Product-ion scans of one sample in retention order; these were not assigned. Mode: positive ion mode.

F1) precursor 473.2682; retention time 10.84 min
133.1038 = 16, 147.1156 = 31, 152.0599 = 14, 183.0774 = 14, 189.0531 = 17, 197.0772 = 18, 203.0306 = 16, 211.0753 = 70, 229.0873 = 26, 242.0840 = 20, 243.1128 = 20, 259.0979 = 19, 271.0925 = 23, 273.0499 = 16, 313.1437 = 100, 313.2772 = 17, 471.2789 = 14, 473.2638 = 51

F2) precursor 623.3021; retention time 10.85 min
159.1175 = 11, 215.0704 = 13, 217.1209 = 18, 229.0863 = 14, 243.1018 = 9, 245.0812 = 100, 246.0812 = 13, 253.0891 = 15, 257.0819 = 35, 258.0835 = 9, 313.1461 = 45, 431.1133 = 13, 555.2427 = 54, 556.2425 = 30, 567.2455 = 12, 621.3689 = 9, 621.4003 = 13, 623.2953 = 25

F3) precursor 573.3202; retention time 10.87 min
81.0303 = 41, 121.0290 = 14, 125.0576 = 25, 166.0487 = 10, 175.1465 = 14, 217.1173 = 11, 243.1752 = 64, 251.0661 = 8, 267.2855 = 9, 326.1380 = 8, 345.2394 = 100, 346.2413 = 29, 347.2489 = 10, 349.1431 = 15, 378.2398 = 11, 396.2628 = 19, 554.3698 = 15, 571.4080 = 16

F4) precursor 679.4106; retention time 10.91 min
121.0282 = 24, 181.0877 = 45, 182.0946 = 12, 189.0534 = 8, 196.1108 = 48, 199.1123 = 10, 210.1272 = 10, 217.1200 = 11, 265.0815 = 10, 407.2461 = 9, 492.2947 = 17, 676.4418 = 17, 676.4809 = 11, 677.3013 = 9, 677.3718 = 9, 677.4605 = 32, 677.4939 = 25, 679.4130 = 100

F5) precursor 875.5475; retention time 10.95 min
161.1188 = 7, 166.0480 = 8, 173.0963 = 10, 189.0517 = 10, 193.0507 = 9, 227.0307 = 7, 262.2527 = 40, 263.2555 = 12, 269.1183 = 21, 270.0741 = 9, 291.1030 = 6, 440.2421 = 10, 534.4896 = 25, 535.4922 = 11, 747.4693 = 11, 858.5942 = 19, 873.6208 = 7, 875.5469 = 100

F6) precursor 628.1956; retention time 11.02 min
207.0328 = 29, 223.0615 = 44, 224.0650 = 29, 225.0419 = 61, 266.9997 = 34, 281.0500 = 41, 285.0083 = 38, 299.0628 = 48, 310.1066 = 22, 338.1068 = 28, 355.0696 = 79, 356.0695 = 31, 357.0638 = 24, 371.1015 = 100, 372.1061 = 45, 373.0975 = 35, 429.0945 = 22, 445.1183 = 29

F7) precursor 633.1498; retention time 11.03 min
225.0467 = 3, 250.1601 = 4, 284.0495 = 4, 299.0675 = 2, 310.1062 = 11, 311.1060 = 4, 338.1039 = 22, 339.1005 = 3, 340.1175 = 3, 356.0705 = 3, 371.0981 = 7, 373.0964 = 6, 587.2488 = 6, 589.2678 = 6, 590.2784 = 4, 631.4238 = 3, 631.4555 = 4, 633.1501 = 100

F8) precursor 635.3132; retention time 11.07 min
169.0902 = 25, 189.0546 = 15, 250.1529 = 21, 252.1719 = 28, 280.0590 = 16, 310.0732 = 24, 310.1043 = 64, 311.1097 = 43, 338.1031 = 95, 339.1015 = 24, 340.1156 = 21, 589.2677 = 100, 590.2753 = 26, 591.2780 = 15, 633.1451 = 28, 633.2947 = 32, 633.4801 = 65, 635.3166 = 62

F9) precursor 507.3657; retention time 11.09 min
175.1156 = 3, 190.0572 = 3, 195.1005 = 11, 195.1374 = 3, 200.0681 = 3, 227.1842 = 3, 229.0882 = 8, 250.1563 = 5, 251.0691 = 14, 252.0757 = 3, 265.0866 = 7, 266.0928 = 3, 280.1798 = 3, 281.0785 = 28, 299.0870 = 5, 313.2758 = 8, 463.2366 = 3, 507.3683 = 100

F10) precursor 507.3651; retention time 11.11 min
145.1002 = 3, 147.1116 = 3, 203.0021 = 3, 221.0619 = 3, 230.0915 = 6, 232.1308 = 3, 251.0681 = 12, 251.1250 = 7, 252.0720 = 3, 265.0844 = 10, 269.0834 = 4, 281.0773 = 21, 299.0872 = 6, 351.7115 = 4, 376.0970 = 3, 389.1737 = 3, 505.3936 = 4, 507.3653 = 100

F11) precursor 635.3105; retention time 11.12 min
181.0870 = 4, 196.1121 = 4, 252.1744 = 30, 310.0696 = 4, 310.1064 = 22, 311.1084 = 6, 338.1012 = 40, 339.1070 = 10, 340.1176 = 8, 390.1341 = 5, 405.3103 = 5, 589.2678 = 39, 590.2698 = 18, 591.2775 = 6, 633.1516 = 4, 633.2951 = 4, 633.4840 = 15, 635.3114 = 100

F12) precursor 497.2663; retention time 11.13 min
113.0646 = 4, 123.0433 = 5, 150.0655 = 3, 161.0594 = 3, 169.1228 = 5, 189.0476 = 4, 230.0904 = 5, 243.2023 = 3, 251.0670 = 15, 259.1005 = 10, 265.0833 = 4, 267.0732 = 3, 267.1002 = 9, 270.1165 = 3, 313.2672 = 4, 495.2124 = 6, 495.3092 = 9, 497.2671 = 100

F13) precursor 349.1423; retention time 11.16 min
80.9485 = 7, 135.1193 = 8, 137.1200 = 8, 159.1183 = 5, 161.0927 = 5, 163.0813 = 8, 210.1141 = 6, 227.0692 = 10, 229.0877 = 6, 245.0775 = 7, 249.1387 = 6, 257.0792 = 12, 261.1049 = 5, 289.1449 = 8, 336.0857 = 6, 347.1782 = 14, 347.2672 = 14, 349.1434 = 100

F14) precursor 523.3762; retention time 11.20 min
106.0752 = 8, 163.1447 = 9, 181.0844 = 8, 185.9967 = 7, 219.0682 = 7, 219.1402 = 10, 260.2350 = 12, 281.1516 = 7, 397.3740 = 8, 413.7510 = 11, 421.3090 = 73, 422.3101 = 35, 429.3654 = 10, 503.4097 = 7, 520.4160 = 8, 521.3514 = 9, 521.3976 = 35, 523.3790 = 100

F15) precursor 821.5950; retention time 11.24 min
145.1000 = 3, 161.1298 = 2, 189.0529 = 2, 219.1762 = 1, 229.0839 = 4, 233.1116 = 2, 265.1690 = 1, 274.0536 = 2, 449.3710 = 1, 499.2484 = 1, 555.2247 = 2, 571.1613 = 1, 759.5021 = 1, 817.5605 = 1, 818.5337 = 3, 818.5870 = 3, 819.5566 = 3, 821.5968 = 100

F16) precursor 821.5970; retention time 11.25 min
161.0574 = 2, 161.1353 = 3, 189.0550 = 2, 201.1319 = 2, 213.0543 = 2, 217.1177 = 2, 235.1346 = 2, 427.3620 = 3, 535.2825 = 2, 715.3536 = 2, 817.4761 = 2, 817.5483 = 4, 818.5366 = 6, 819.4475 = 2, 819.5043 = 2, 819.5648 = 3, 819.6139 = 2, 821.5962 = 100

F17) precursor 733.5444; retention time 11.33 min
161.1351 = 3, 169.1207 = 2, 235.9254 = 1, 263.1231 = 1, 291.1345 = 1, 304.2626 = 5, 306.2812 = 4, 320.1493 = 1, 328.1485 = 1, 329.1504 = 2, 335.2603 = 3, 495.2919 = 2, 552.5052 = 2, 610.4846 = 1, 730.5451 = 1, 731.3260 = 1, 731.5641 = 2, 733.5446 = 100

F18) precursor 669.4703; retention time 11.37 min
81.0313 = 7, 125.0613 = 5, 149.1338 = 3, 177.1088 = 4, 217.1187 = 7, 243.1744 = 12, 333.2030 = 9, 335.2188 = 8, 337.2671 = 3, 345.2405 = 44, 349.1396 = 11, 389.2402 = 4, 449.3370 = 3, 512.2943 = 5, 667.3644 = 4, 667.4742 = 5, 667.5059 = 4, 669.4698 = 100

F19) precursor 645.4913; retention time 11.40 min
159.1158 = 3, 189.0556 = 2, 189.0891 = 2, 192.1146 = 2, 203.1820 = 3, 233.1170 = 2, 265.0785 = 3, 335.1828 = 2, 354.1374 = 4, 531.3973 = 2, 533.3921 = 4, 579.4055 = 7, 589.3654 = 2, 626.4606 = 2, 642.5386 = 2, 643.3214 = 4, 643.4434 = 6, 645.4908 = 100

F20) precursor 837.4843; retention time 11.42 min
121.0257 = 10, 155.0839 = 6, 161.1319 = 5, 166.0496 = 35, 173.0960 = 42, 189.0542 = 17, 267.1039 = 11, 269.1178 = 41, 328.1916 = 7, 347.1269 = 9, 396.2535 = 100, 397.2552 = 20, 441.2064 = 25, 442.2086 = 10, 579.4049 = 58, 580.4077 = 26, 581.4171 = 9, 835.5659 = 11

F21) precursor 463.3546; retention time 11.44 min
81.0677 = 4, 95.0853 = 6, 123.0421 = 5, 124.0451 = 5, 124.1066 = 4, 159.1165 = 5, 189.0524 = 4, 223.1564 = 4, 229.0807 = 5, 241.0816 = 4, 282.3167 = 5, 303.0099 = 7, 337.2321 = 4, 423.3212 = 5, 428.3370 = 4, 447.4138 = 4, 461.2929 = 7, 463.3560 = 100

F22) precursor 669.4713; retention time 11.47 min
81.0680 = 1, 229.0834 = 1, 243.1702 = 4, 333.2046 = 24, 334.2072 = 5, 337.2744 = 5, 345.2409 = 5, 346.2430 = 2, 389.2299 = 5, 390.2325 = 3, 415.2492 = 2, 429.3790 = 2, 430.3176 = 2, 450.3469 = 2, 666.4350 = 1, 666.4985 = 2, 667.4637 = 4, 669.4714 = 100

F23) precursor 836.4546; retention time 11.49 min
121.0274 = 23, 150.0562 = 8, 155.0863 = 12, 166.0492 = 39, 167.0539 = 8, 173.0961 = 54, 174.0988 = 7, 189.0547 = 38, 233.1194 = 7, 267.1001 = 7, 269.1179 = 75, 270.1212 = 15, 328.1908 = 13, 347.1302 = 11, 396.2546 = 100, 397.2588 = 30, 441.2073 = 34, 442.2095 = 12

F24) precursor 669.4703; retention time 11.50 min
103.8879 = 3, 125.0584 = 1, 175.1459 = 1, 235.1351 = 1, 235.1701 = 1, 243.1730 = 5, 272.0507 = 3, 331.1957 = 1, 333.2033 = 21, 334.2035 = 2, 337.2730 = 4, 345.2410 = 11, 346.2462 = 3, 389.2338 = 10, 390.2344 = 1, 666.4858 = 2, 667.4689 = 3, 669.4719 = 100

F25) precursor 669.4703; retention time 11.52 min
81.0302 = 3, 119.0863 = 2, 125.0571 = 8, 163.1450 = 2, 229.0864 = 4, 243.1727 = 9, 272.0544 = 10, 333.2051 = 13, 334.2052 = 5, 345.2426 = 17, 346.2461 = 8, 349.1393 = 4, 350.1511 = 4, 389.2282 = 5, 390.2453 = 3, 597.4144 = 3, 667.4559 = 6, 669.4693 = 100

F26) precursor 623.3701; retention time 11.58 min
128.0686 = 5, 175.0519 = 6, 217.1205 = 16, 229.0848 = 6, 244.1075 = 6, 256.0687 = 6, 334.1174 = 9, 391.2249 = 6, 403.1860 = 100, 404.1943 = 23, 405.1910 = 8, 456.0040 = 6, 461.2257 = 6, 464.3176 = 11, 621.3065 = 14, 621.3398 = 11, 621.4622 = 7, 623.3669 = 87

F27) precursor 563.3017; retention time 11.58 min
97.0629 = 7, 123.0419 = 7, 159.1194 = 4, 340.1593 = 5, 358.1653 = 4, 406.2131 = 7, 419.2282 = 8, 424.3816 = 4, 433.2120 = 5, 435.2595 = 4, 447.2159 = 22, 448.2207 = 9, 489.2658 = 5, 535.3152 = 6, 560.1168 = 4, 560.4040 = 5, 561.4474 = 6, 563.3012 = 100

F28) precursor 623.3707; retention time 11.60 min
137.0949 = 7, 150.0549 = 6, 217.1264 = 6, 225.0375 = 6, 229.0901 = 7, 233.1907 = 9, 263.1003 = 6, 296.1721 = 6, 313.1271 = 7, 402.8672 = 6, 403.1862 = 75, 404.1917 = 13, 497.4257 = 6, 563.4262 = 9, 620.5020 = 12, 621.3162 = 10, 621.3670 = 6, 623.3715 = 100

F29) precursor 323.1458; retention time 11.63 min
139.0762 = 9, 155.0898 = 14, 185.0590 = 16, 205.1133 = 8, 213.0528 = 16, 239.0701 = 18, 241.0455 = 27, 255.0659 = 20, 271.1052 = 20, 279.2645 = 9, 281.0778 = 44, 281.3062 = 8, 282.0807 = 14, 294.0750 = 9, 297.1109 = 15, 299.0862 = 17, 321.2394 = 14, 323.1500 = 100

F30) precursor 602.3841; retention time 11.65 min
115.0754 = 39, 121.0285 = 45, 133.1023 = 14, 163.1504 = 37, 166.0509 = 43, 199.1538 = 16, 214.0455 = 12, 243.0599 = 12, 262.1061 = 15, 278.1003 = 56, 279.1078 = 13, 280.1096 = 13, 311.2589 = 13, 345.2368 = 31, 440.2408 = 100, 441.2505 = 47, 442.2530 = 67, 443.2610 = 21

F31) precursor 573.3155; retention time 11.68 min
81.0293 = 33, 81.0718 = 21, 95.0840 = 17, 125.0593 = 33, 137.0623 = 12, 200.0764 = 13, 243.1719 = 45, 244.1734 = 17, 259.1377 = 13, 345.2416 = 100, 346.2443 = 28, 349.1410 = 23, 354.1395 = 14, 570.2612 = 13, 571.2109 = 18, 571.2771 = 17, 571.3086 = 14, 571.4420 = 15

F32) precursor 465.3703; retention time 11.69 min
83.0859 = 6, 121.0638 = 6, 140.0667 = 6, 153.0559 = 6, 153.9916 = 6, 163.1104 = 6, 195.0989 = 6, 195.2122 = 6, 254.1336 = 7, 271.1982 = 10, 299.0646 = 7, 303.1616 = 10, 337.2702 = 7, 427.3531 = 28, 440.7933 = 6, 463.2985 = 12, 463.3534 = 30, 465.3694 = 100

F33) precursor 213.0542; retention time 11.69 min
96.0769 = 7, 116.9717 = 9, 120.0922 = 9, 128.0467 = 8, 129.0748 = 9, 133.0986 = 10, 139.9894 = 10, 155.0577 = 8, 155.0830 = 7, 157.0701 = 6, 170.1130 = 7, 171.0832 = 9, 175.0250 = 9, 185.0586 = 21, 213.0571 = 100

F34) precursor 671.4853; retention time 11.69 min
81.0295 = 9, 119.0841 = 7, 147.1161 = 8, 163.1533 = 9, 243.1742 = 10, 261.1794 = 7, 267.0611 = 6, 335.2194 = 14, 336.2216 = 12, 338.1020 = 16, 345.2406 = 28, 346.2417 = 16, 349.1413 = 20, 391.2504 = 7, 513.2974 = 9, 668.4583 = 25, 669.4689 = 28, 671.4880 = 100

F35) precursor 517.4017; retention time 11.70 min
95.0910 = 1, 121.0616 = 1, 137.0564 = 3, 211.0884 = 2, 228.0744 = 2, 243.0652 = 2, 259.0980 = 4, 260.0997 = 2, 264.1632 = 1, 299.0593 = 2, 354.1310 = 2, 404.2489 = 1, 514.5095 = 1, 515.2016 = 2, 515.2534 = 3, 515.3953 = 1, 515.4410 = 2, 517.4018 = 100

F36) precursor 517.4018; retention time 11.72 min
109.1011 = 3, 119.0880 = 3, 123.0818 = 3, 137.0654 = 4, 175.0756 = 3, 189.0556 = 3, 195.1068 = 3, 245.1209 = 2, 259.0945 = 4, 290.2193 = 3, 299.0583 = 6, 300.0818 = 3, 345.1519 = 3, 354.1403 = 3, 360.1343 = 3, 387.1861 = 3, 515.2455 = 6, 517.4026 = 100

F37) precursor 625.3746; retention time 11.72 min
119.0849 = 9, 123.0404 = 3, 161.1405 = 2, 207.0684 = 2, 215.1541 = 2, 302.0575 = 2, 403.1900 = 2, 404.1850 = 2, 435.2899 = 2, 497.4180 = 2, 622.0428 = 2, 622.4796 = 2, 622.5531 = 2, 623.2511 = 2, 623.3015 = 2, 623.3625 = 14, 623.4771 = 2, 625.3743 = 100

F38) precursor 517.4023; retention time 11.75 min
80.9456 = 8, 104.1062 = 8, 147.0799 = 12, 149.0448 = 18, 152.1559 = 8, 206.0871 = 9, 231.8215 = 8, 238.1091 = 8, 252.1003 = 8, 274.0714 = 11, 281.0366 = 9, 299.0585 = 23, 311.1266 = 8, 350.2130 = 8, 392.7492 = 8, 515.2668 = 13, 515.4430 = 13, 517.4009 = 100

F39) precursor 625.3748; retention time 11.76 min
131.0874 = 1, 135.0813 = 1, 219.1746 = 2, 233.1101 = 1, 243.1049 = 2, 247.1662 = 1, 253.1550 = 1, 322.1143 = 1, 335.2585 = 1, 340.3520 = 1, 349.2368 = 1, 415.3603 = 1, 565.8647 = 1, 609.4396 = 1, 622.0425 = 1, 623.3606 = 2, 623.4216 = 1, 625.3745 = 100

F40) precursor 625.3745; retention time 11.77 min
119.0827 = 1, 147.1239 = 1, 201.1658 = 1, 203.1755 = 1, 219.1711 = 1, 233.1252 = 1, 335.2622 = 1, 349.2477 = 1, 609.4478 = 1, 622.0228 = 1, 622.3032 = 1, 622.3611 = 1, 622.4150 = 1, 622.4630 = 1, 623.3022 = 1, 623.3622 = 2, 623.4188 = 1, 625.3742 = 100

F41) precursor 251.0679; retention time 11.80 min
83.0094 = 10, 97.1030 = 10, 113.0604 = 9, 159.0829 = 10, 162.0944 = 12, 164.0430 = 12, 165.0493 = 9, 171.9808 = 12, 181.0084 = 9, 189.1594 = 16, 192.0537 = 8, 193.0747 = 9, 195.0674 = 22, 223.2352 = 8, 223.9898 = 11, 251.0676 = 100

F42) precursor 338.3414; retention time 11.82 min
79.0550 = 9, 97.0662 = 12, 111.1175 = 7, 113.9862 = 8, 114.0942 = 15, 123.0460 = 8, 123.0783 = 8, 139.1065 = 8, 151.0802 = 9, 181.1572 = 9, 194.2014 = 8, 216.8918 = 7, 251.0886 = 10, 268.2695 = 9, 303.2980 = 10, 321.3254 = 14, 322.3120 = 8, 338.3436 = 100

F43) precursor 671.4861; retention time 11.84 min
121.1000 = 8, 153.0561 = 10, 158.1022 = 5, 177.0900 = 5, 211.1076 = 5, 331.1939 = 6, 333.2026 = 16, 339.2881 = 6, 345.2410 = 8, 349.1362 = 5, 355.1998 = 5, 413.2199 = 5, 447.3896 = 5, 601.5824 = 6, 668.4514 = 42, 669.3748 = 12, 669.4662 = 15, 671.4897 = 100

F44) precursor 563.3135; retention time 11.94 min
121.0663 = 10, 145.0260 = 7, 177.0562 = 69, 197.0375 = 8, 282.2730 = 11, 309.3387 = 9, 311.3117 = 9, 319.0923 = 15, 334.1184 = 100, 335.1233 = 73, 336.1230 = 25, 403.1882 = 94, 404.1940 = 28, 545.4188 = 8, 560.5233 = 10, 561.2399 = 9, 561.2974 = 9, 563.3139 = 97

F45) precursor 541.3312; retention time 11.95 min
161.1314 = 13, 179.0732 = 7, 181.0807 = 7, 189.0564 = 7, 197.0749 = 6, 215.0672 = 10, 229.0485 = 8, 257.0840 = 19, 271.0965 = 13, 281.0773 = 21, 297.1146 = 8, 313.1438 = 100, 314.1539 = 27, 381.2090 = 25, 382.2040 = 10, 520.5016 = 7, 539.2815 = 10, 539.4009 = 7

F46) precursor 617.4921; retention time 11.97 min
107.0867 = 4, 109.1021 = 5, 121.0301 = 5, 123.1148 = 9, 127.0437 = 4, 131.0868 = 4, 159.1171 = 7, 161.1295 = 4, 177.1598 = 5, 295.1225 = 4, 327.2928 = 7, 335.2617 = 7, 337.2735 = 6, 533.4408 = 9, 534.4384 = 6, 614.4791 = 10, 615.4702 = 8, 617.4891 = 100

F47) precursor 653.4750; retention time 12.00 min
105.0673 = 3, 119.0861 = 3, 121.1014 = 5, 171.0199 = 4, 229.0846 = 5, 299.1973 = 4, 317.2118 = 7, 327.1729 = 6, 339.2905 = 4, 373.2136 = 4, 463.3278 = 3, 614.4839 = 4, 650.5012 = 4, 651.3238 = 4, 651.4080 = 8, 651.4608 = 4, 651.4942 = 5, 653.4786 = 100

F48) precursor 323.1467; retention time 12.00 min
185.0583 = 12, 201.0557 = 10, 213.0522 = 21, 220.1754 = 9, 221.1862 = 9, 233.1099 = 10, 235.1260 = 21, 239.0677 = 11, 255.0611 = 20, 271.0962 = 16, 277.1307 = 10, 281.0758 = 66, 294.0884 = 10, 297.1082 = 16, 299.0716 = 9, 311.1269 = 22, 321.1295 = 11, 323.1472 = 100

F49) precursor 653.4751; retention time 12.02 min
163.0745 = 5, 221.1229 = 6, 247.2078 = 6, 271.0536 = 5, 282.2767 = 7, 291.1961 = 6, 323.2105 = 5, 337.2647 = 6, 351.1786 = 5, 373.2399 = 6, 398.2930 = 6, 427.2248 = 5, 637.3313 = 5, 650.4433 = 5, 650.4924 = 8, 651.4439 = 14, 651.4958 = 9, 653.4748 = 100

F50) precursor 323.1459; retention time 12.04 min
104.9963 = 10, 157.0647 = 11, 168.0575 = 10, 187.0773 = 17, 191.0645 = 14, 193.0862 = 10, 203.0386 = 11, 221.1197 = 11, 223.0916 = 12, 239.0703 = 11, 259.0974 = 17, 281.0777 = 52, 297.1091 = 30, 299.0939 = 13, 321.0867 = 11, 321.1475 = 21, 321.2043 = 13, 323.1445 = 100

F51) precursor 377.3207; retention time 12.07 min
81.0635 = 8, 125.1320 = 30, 173.0591 = 7, 180.0937 = 7, 182.1453 = 7, 195.1198 = 7, 197.1313 = 7, 209.1356 = 7, 215.0326 = 7, 245.0720 = 7, 251.1749 = 10, 252.1826 = 8, 253.1914 = 16, 254.1992 = 8, 269.0763 = 6, 313.1436 = 16, 315.2202 = 6, 377.3257 = 100

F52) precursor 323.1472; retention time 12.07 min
183.0791 = 22, 189.0636 = 7, 239.0727 = 8, 241.0453 = 16, 243.0981 = 8, 243.1160 = 10, 251.9073 = 7, 254.0967 = 7, 255.0631 = 7, 263.1235 = 9, 281.0815 = 24, 282.0848 = 21, 285.1093 = 8, 299.1000 = 7, 300.0917 = 9, 302.0282 = 12, 321.1646 = 22, 323.1476 = 100

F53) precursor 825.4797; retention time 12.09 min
123.0427 = 6, 133.1012 = 3, 158.1070 = 2, 172.1955 = 2, 177.0945 = 2, 187.0748 = 2, 209.0627 = 2, 211.0871 = 2, 217.1206 = 2, 267.0640 = 2, 291.1546 = 2, 386.2223 = 2, 405.2631 = 2, 426.2261 = 2, 823.4031 = 2, 823.5235 = 9, 823.5911 = 3, 825.4815 = 100

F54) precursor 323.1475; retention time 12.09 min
121.1079 = 6, 183.0781 = 10, 195.0792 = 7, 211.0702 = 9, 213.0571 = 7, 239.0696 = 18, 241.0486 = 5, 241.0863 = 8, 255.0673 = 17, 265.1076 = 6, 267.0760 = 6, 271.0865 = 6, 281.0755 = 37, 283.0924 = 9, 285.1157 = 8, 297.1182 = 11, 321.1604 = 7, 323.1454 = 100

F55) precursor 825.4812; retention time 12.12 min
113.0605 = 2, 123.0434 = 2, 161.1278 = 2, 171.1131 = 2, 177.1255 = 2, 217.1256 = 2, 237.1073 = 2, 257.0816 = 2, 441.2170 = 2, 659.5010 = 2, 779.0507 = 2, 783.4924 = 2, 821.4771 = 2, 822.5474 = 2, 823.4623 = 8, 823.5433 = 3, 823.5911 = 2, 825.4818 = 100

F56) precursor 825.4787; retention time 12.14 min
123.0436 = 3, 138.0560 = 2, 159.1134 = 2, 161.1357 = 2, 189.0535 = 2, 195.1358 = 2, 210.0838 = 3, 217.1207 = 2, 279.1795 = 2, 293.1416 = 2, 309.1312 = 2, 484.2524 = 2, 661.5357 = 2, 821.6056 = 3, 822.5140 = 2, 823.4672 = 6, 823.5432 = 2, 825.4788 = 100

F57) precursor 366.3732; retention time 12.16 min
97.0621 = 12, 123.0378 = 13, 177.1634 = 16, 181.0829 = 23, 191.1796 = 18, 209.0810 = 17, 212.2075 = 12, 222.9967 = 13, 234.1066 = 14, 237.1061 = 17, 265.1400 = 12, 279.1364 = 13, 293.1330 = 33, 309.2054 = 15, 316.8999 = 12, 349.3489 = 22, 364.3148 = 19, 366.3755 = 100

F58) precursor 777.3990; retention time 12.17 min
309.1101 = 18, 323.1288 = 14, 325.1405 = 12, 337.1349 = 18, 337.1792 = 27, 365.1752 = 100, 366.1736 = 18, 367.1876 = 13, 379.1900 = 19, 380.1986 = 90, 381.2033 = 54, 651.4645 = 18, 709.3615 = 12, 760.6129 = 18, 773.5226 = 15, 775.5092 = 16, 775.5565 = 22, 777.4024 = 100

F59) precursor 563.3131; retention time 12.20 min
123.0444 = 2, 177.1286 = 3, 207.2018 = 2, 278.2462 = 8, 279.2498 = 2, 310.3161 = 3, 403.1891 = 70, 404.1940 = 14, 546.4951 = 3, 560.4680 = 4, 561.4445 = 2, 563.3134 = 100

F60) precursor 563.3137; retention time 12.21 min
403.1896 = 29, 404.1913 = 9, 405.1890 = 2, 546.4899 = 2, 560.4623 = 1, 561.4438 = 1, 563.3143 = 100

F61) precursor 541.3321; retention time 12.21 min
248.2377 = 3, 262.2483 = 4, 269.0830 = 8, 271.0962 = 3, 281.0762 = 8, 282.0810 = 3, 283.0947 = 5, 297.1478 = 6, 325.1451 = 13, 326.1404 = 4, 339.1565 = 9, 340.1618 = 4, 353.2106 = 5, 381.2057 = 100, 382.2126 = 28, 383.2129 = 6, 520.4828 = 4, 541.3318 = 51

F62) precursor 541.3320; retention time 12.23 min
187.0765 = 4, 271.0950 = 7, 281.0787 = 28, 282.0873 = 7, 282.2790 = 5, 283.0936 = 6, 297.1130 = 7, 313.1413 = 6, 325.1412 = 13, 339.1594 = 11, 340.1610 = 6, 353.2127 = 11, 381.2071 = 100, 382.2147 = 24, 383.2075 = 4, 538.5584 = 5, 539.4557 = 6, 541.3358 = 51

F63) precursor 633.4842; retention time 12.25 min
81.0319 = 11, 147.1236 = 6, 183.0528 = 6, 311.1339 = 6, 436.1460 = 6, 517.4021 = 80, 518.4078 = 23, 549.4319 = 10, 559.4179 = 9, 571.5009 = 7, 575.4362 = 13, 576.4572 = 7, 615.4852 = 8, 630.4808 = 16, 631.3321 = 13, 631.4244 = 12, 631.5219 = 26, 633.4814 = 100

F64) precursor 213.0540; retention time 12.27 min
115.0563 = 10, 137.0943 = 4, 138.0987 = 8, 139.9844 = 7, 184.0513 = 4, 185.0589 = 19, 190.0581 = 5, 211.0175 = 8, 213.0559 = 100

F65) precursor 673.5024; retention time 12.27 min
135.1155 = 7, 181.0845 = 7, 203.1799 = 11, 253.1042 = 7, 309.1309 = 7, 345.2310 = 10, 349.1428 = 20, 350.1417 = 8, 355.1441 = 8, 403.2044 = 11, 405.7590 = 7, 586.4843 = 8, 655.6112 = 7, 670.4792 = 27, 671.2993 = 11, 671.3660 = 14, 671.4874 = 27, 673.5085 = 100

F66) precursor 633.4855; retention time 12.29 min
203.0701 = 9, 335.1272 = 11, 353.3025 = 13, 403.2489 = 9, 404.1949 = 11, 517.4000 = 100, 518.4083 = 12, 520.3107 = 9, 557.4270 = 9, 559.4207 = 21, 575.4409 = 33, 576.4509 = 13, 630.4819 = 9, 631.2767 = 13, 631.3340 = 13, 631.4495 = 14, 631.5192 = 11, 633.4862 = 75

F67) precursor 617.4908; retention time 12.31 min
123.0471 = 5, 140.0656 = 4, 159.1172 = 4, 175.1110 = 6, 223.1009 = 4, 271.2483 = 4, 279.2336 = 4, 280.0573 = 5, 293.2036 = 5, 325.2702 = 4, 329.2080 = 4, 337.2707 = 5, 444.3179 = 4, 597.5061 = 4, 615.4127 = 7, 615.4959 = 42, 615.5811 = 79, 617.4915 = 100

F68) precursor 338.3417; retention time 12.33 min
77.0358 = 9, 83.0876 = 12, 100.0744 = 21, 123.1222 = 12, 137.0560 = 7, 149.1306 = 12, 170.1557 = 7, 187.1472 = 7, 198.1893 = 10, 207.1413 = 7, 209.0835 = 7, 210.0905 = 15, 217.1194 = 7, 220.1050 = 7, 244.0524 = 6, 252.1202 = 8, 321.3181 = 16, 338.3391 = 100

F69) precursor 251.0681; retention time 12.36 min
97.9940 = 11, 105.0320 = 11, 115.0744 = 16, 123.0439 = 9, 132.0899 = 6, 132.9779 = 13, 167.0954 = 6, 191.0454 = 9, 191.1445 = 10, 193.0857 = 21, 196.0718 = 7, 201.1517 = 9, 208.8269 = 8, 213.0565 = 9, 233.1201 = 11, 251.0692 = 100

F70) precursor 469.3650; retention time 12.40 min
79.0541 = 5, 85.0650 = 5, 123.0395 = 8, 137.0570 = 7, 148.0901 = 6, 177.0942 = 7, 189.0532 = 9, 207.0624 = 5, 219.1389 = 6, 220.0741 = 5, 223.0950 = 5, 225.0793 = 9, 239.0974 = 5, 241.0856 = 5, 253.1368 = 7, 467.2526 = 10, 467.2969 = 6, 469.3658 = 100

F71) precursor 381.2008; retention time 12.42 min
123.0421 = 8, 125.1319 = 7, 194.0724 = 5, 197.0640 = 7, 215.0341 = 7, 215.0715 = 8, 245.0860 = 6, 251.1363 = 5, 257.0820 = 15, 259.0997 = 11, 271.1019 = 11, 295.1498 = 6, 313.1429 = 100, 314.1459 = 14, 379.1738 = 12, 379.2515 = 10, 379.3345 = 15, 381.1955 = 38

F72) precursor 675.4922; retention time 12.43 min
181.0602 = 5, 194.1169 = 5, 223.1022 = 6, 251.1211 = 7, 311.1768 = 5, 349.1430 = 10, 431.3559 = 5, 435.2809 = 18, 436.2739 = 6, 588.4623 = 12, 615.5928 = 5, 616.5729 = 5, 671.4818 = 6, 672.4919 = 15, 673.3342 = 13, 673.3936 = 6, 673.4909 = 38, 675.4839 = 100

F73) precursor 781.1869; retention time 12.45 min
133.1065 = 2, 201.1658 = 2, 207.0305 = 2, 223.0668 = 4, 299.0572 = 2, 355.0707 = 5, 357.0678 = 3, 371.1005 = 4, 372.1033 = 3, 373.0942 = 3, 383.2079 = 2, 431.0897 = 2, 446.1214 = 2, 574.4747 = 2, 777.6014 = 3, 778.5853 = 2, 779.5510 = 3, 781.1869 = 100

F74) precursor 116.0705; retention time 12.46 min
92.9455 = 4, 116.0701 = 100

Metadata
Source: Citrus sinensis
Acquired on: maXis 4G
Preparation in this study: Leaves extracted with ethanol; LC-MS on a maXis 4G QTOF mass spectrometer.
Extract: ethanol
Material: leaf
Method: maXis 4G LC-MS
Dataset: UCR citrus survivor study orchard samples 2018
